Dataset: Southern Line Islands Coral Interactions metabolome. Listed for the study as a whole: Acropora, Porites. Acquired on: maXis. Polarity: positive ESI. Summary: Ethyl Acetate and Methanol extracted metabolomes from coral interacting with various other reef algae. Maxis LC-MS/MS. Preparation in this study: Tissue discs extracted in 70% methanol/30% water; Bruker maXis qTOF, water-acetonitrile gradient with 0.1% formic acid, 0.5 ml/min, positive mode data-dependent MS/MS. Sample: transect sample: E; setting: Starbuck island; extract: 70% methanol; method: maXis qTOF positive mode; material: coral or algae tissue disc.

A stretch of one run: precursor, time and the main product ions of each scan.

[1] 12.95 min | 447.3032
107.969 45
109.020 56
119.084 54
164.084 51
176.064 49
178.987 100
191.103 60
205.087 53
211.093 51
221.078 48
226.958 49
249.180 53
251.132 49
259.030 66
261.117 51
277.150 46
333.277 47
347.231 54
359.252 48
373.224 49
388.223 46
391.217 58
399.235 59
431.312 56
445.239 98
445.274 58
445.326 68
445.363 63

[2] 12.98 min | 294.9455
53.079 22
90.956 24
90.975 23
124.119 29
137.059 26
155.069 27
158.964 100
159.965 25
160.136 43
161.138 26
165.096 29
178.095 23
181.085 23
183.062 19
185.100 21
186.992 24
191.188 21
203.111 21
205.159 20
222.115 27
226.951 38
236.132 24
237.140 20
247.167 23
279.228 23
293.136 50
293.173 33
293.221 24

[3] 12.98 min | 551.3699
123.079 29
226.260 23
226.949 46
240.266 24
251.037 24
254.283 100
268.298 27
277.183 23
282.310 26
309.115 25
317.283 23
327.079 35
343.156 25
344.138 26
363.237 25
401.258 28
457.298 27
464.518 39
486.356 39
487.397 23
492.549 46
508.545 45
514.329 23
519.828 25
534.556 30
548.389 28
549.274 29
549.356 27

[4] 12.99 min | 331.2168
109.102 80
111.081 63
119.083 80
134.037 100
135.118 56
145.019 56
160.111 54
205.142 57
218.912 33
234.182 50
241.106 52
255.154 76
259.108 81
273.157 100
277.144 63
285.150 50
311.117 83
314.214 94
317.192 81
329.187 93

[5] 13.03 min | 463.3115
108.053 48
191.035 37
193.090 38
207.104 45
219.095 36
226.954 39
235.130 38
243.120 44
247.134 41
247.212 35
261.079 38
271.147 38
273.232 37
277.181 40
283.322 43
289.188 38
305.137 39
345.229 38
357.217 38
363.163 38
370.440 41
381.177 37
393.251 39
405.193 36
461.277 100
461.321 72
461.364 77
461.417 38

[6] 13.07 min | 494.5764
136.087 27
138.091 28
158.964 100
165.160 30
166.092 27
169.086 26
216.920 31
221.161 43
226.952 60
251.091 26
251.116 26
254.289 36
256.271 28
279.086 27
289.062 28
293.205 27
307.149 27
335.232 33
336.819 27
337.276 32
351.156 27
353.101 27
357.148 33
357.201 27
365.197 30
429.326 27
434.223 27
454.223 27

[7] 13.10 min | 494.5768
90.975 29
109.099 39
117.099 42
137.059 28
148.923 30
158.965 100
209.083 34
226.951 71
254.280 29
278.143 35
309.050 32
338.341 33
349.167 34
349.260 33
355.807 30
357.158 47
389.208 36
391.217 31
403.341 33
405.204 32
405.288 37
415.396 31
419.246 35
433.291 47
458.752 29
463.081 34
490.867 39
491.387 35

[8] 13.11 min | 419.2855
90.983 56
107.045 43
109.104 62
132.987 44
143.070 55
147.006 41
158.961 78
169.081 47
171.064 42
206.110 52
217.082 57
226.954 43
237.137 51
249.106 95
259.157 50
269.162 50
292.127 42
295.169 59
319.750 42
335.212 42
349.157 51
351.142 42
359.290 52
363.262 44
378.369 61
401.301 44
417.253 100
417.294 92

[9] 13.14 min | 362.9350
90.978 87
158.963 91
159.968 34
162.090 35
191.076 41
226.954 100
235.091 32
236.133 30
245.073 39
267.173 34
274.956 5
275.160 34
303.162 24
304.168 40
314.204 31
317.157 32
332.193 29
346.214 34
360.222 24
361.178 25
361.223 42
361.270 29

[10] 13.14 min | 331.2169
144.861 11
150.094 16
155.085 8
155.201 5
198.997 6
215.066 17
219.098 14
229.099 12
229.123 5
240.270 17
248.227 4
296.205 10
329.168 10
329.196 11
331.212 100

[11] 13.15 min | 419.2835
90.977 81
95.089 46
141.087 37
146.982 38
158.964 87
166.793 37
177.088 38
188.152 44
216.923 34
226.953 42
249.181 41
251.126 100
261.169 50
277.138 41
317.235 45
331.216 35
333.200 51
350.199 39
354.068 36
361.265 42
374.268 34
378.195 49
383.259 40
401.204 41
416.310 44
417.183 65
417.243 80
417.307 41

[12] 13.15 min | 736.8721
147.078 19
158.959 26
209.079 19
215.177 22
221.980 19
226.950 92
242.925 27
270.973 20
271.077 33
285.867 23
294.937 27
362.924 31
383.204 38
422.890 31
430.913 100
431.915 23
432.948 21
498.902 27
522.596 24
523.613 19
524.615 20
566.885 38
567.902 46
575.840 27
634.871 42
702.864 36
734.224 22
735.130 20

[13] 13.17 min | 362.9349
90.977 14
137.169 14
145.905 15
158.966 100
159.971 10
163.072 15
178.165 15
193.078 9
194.089 13
203.055 14
222.122 14
226.951 42
226.986 18
227.145 9
235.094 18
266.185 14
271.130 11
275.097 14
295.124 19
296.150 19
303.182 13
305.154 14
305.199 10
325.150 17
360.297 12
361.151 13
361.181 15
361.222 16

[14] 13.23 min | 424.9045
125.095 22
133.085 28
158.960 23
184.070 26
198.935 23
214.914 44
220.934 100
221.944 71
224.096 23
249.109 24
250.941 39
258.890 23
283.110 22
288.922 69
289.031 23
295.161 23
305.213 22
307.878 24
325.085 25
354.874 30
357.224 26
371.167 29
377.176 24
380.920 25
387.239 22
411.304 23
423.231 23
423.261 29

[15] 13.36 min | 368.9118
90.977 48
135.014 38
170.009 40
175.125 47
179.111 44
193.189 34
214.929 35
220.880 43
222.080 34
223.875 48
243.085 54
243.166 40
250.946 45
261.854 39
268.265 100
285.116 33
288.855 42
292.956 38
305.129 54
305.846 46
315.883 51
317.234 36
321.174 38
332.262 38
352.825 38
354.843 40
367.205 42
367.373 33

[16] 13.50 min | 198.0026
97.971 37
98.986 27
105.944 31
106.993 30
116.974 54
119.935 18
120.954 73
122.950 47
131.974 26
132.964 14
135.948 28
136.929 42
138.954 54
138.981 34
139.014 38
139.959 22
140.058 12
140.950 28
142.017 32
156.971 100
157.958 22
158.970 28
168.931 20
169.920 30
174.977 61
176.979 38
193.020 22
196.093 21

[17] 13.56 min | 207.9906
61.945 13
97.951 19
104.963 25
118.967 33
119.949 28
120.870 24
120.954 100
121.102 25
126.963 25
138.968 43
139.966 24
145.835 4
156.979 67
158.986 30
167.921 30
176.979 33
184.970 28
186.966 20
192.959 35
196.947 25

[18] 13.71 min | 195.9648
113.940 29
115.965 33
120.956 46
124.961 14
130.829 45
132.945 44
135.054 74
135.825 13
135.954 41
136.925 30
138.965 100
139.973 39
140.954 29
141.956 30
152.950 39
153.024 26
156.965 75
157.201 46
162.911 25
168.931 23
170.960 44
174.007 48
174.983 40
176.971 42
179.032 39
181.056 33
184.133 38
188.023 31

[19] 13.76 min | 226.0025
100.931 32
101.949 45
109.102 25
113.963 29
116.981 44
117.934 32
117.980 28
120.954 36
126.967 38
128.946 34
133.948 25
136.108 34
138.964 52
139.966 25
145.930 32
148.953 47
156.937 37
156.975 62
160.928 36
166.958 69
174.986 44
178.944 37
180.946 32
184.966 100
185.947 31
186.974 30
201.866 35
210.978 31

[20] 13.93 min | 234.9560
113.961 61
114.949 63
123.086 71
137.983 81
146.956 58
149.960 75
152.955 59
153.944 90
154.936 51
162.911 61
163.125 64
164.926 83
169.936 95
174.983 59
175.133 73
177.939 59
182.984 61
190.988 71
193.917 100
194.972 95
195.912 71
198.936 68
201.936 93
203.069 71
212.962 81
216.932 59
222.947 68
234.959 63

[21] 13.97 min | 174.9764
90.975 19
97.024 44
106.994 29
119.059 40
120.956 35
122.949 27
130.019 36
134.935 10
138.951 39
140.954 33
155.896 23
156.962 52
157.965 30
174.977 100

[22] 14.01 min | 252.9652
88.982 29
122.969 32
132.959 29
134.938 40
149.904 23
150.912 24
151.904 31
163.072 45
165.902 39
166.965 54
168.941 31
173.900 33
174.975 44
176.933 40
177.910 29
180.920 26
183.917 28
185.936 23
193.906 30
195.921 34
198.934 28
212.061 36
216.937 100
217.251 29
217.947 27
218.945 37
234.949 31
246.911 40
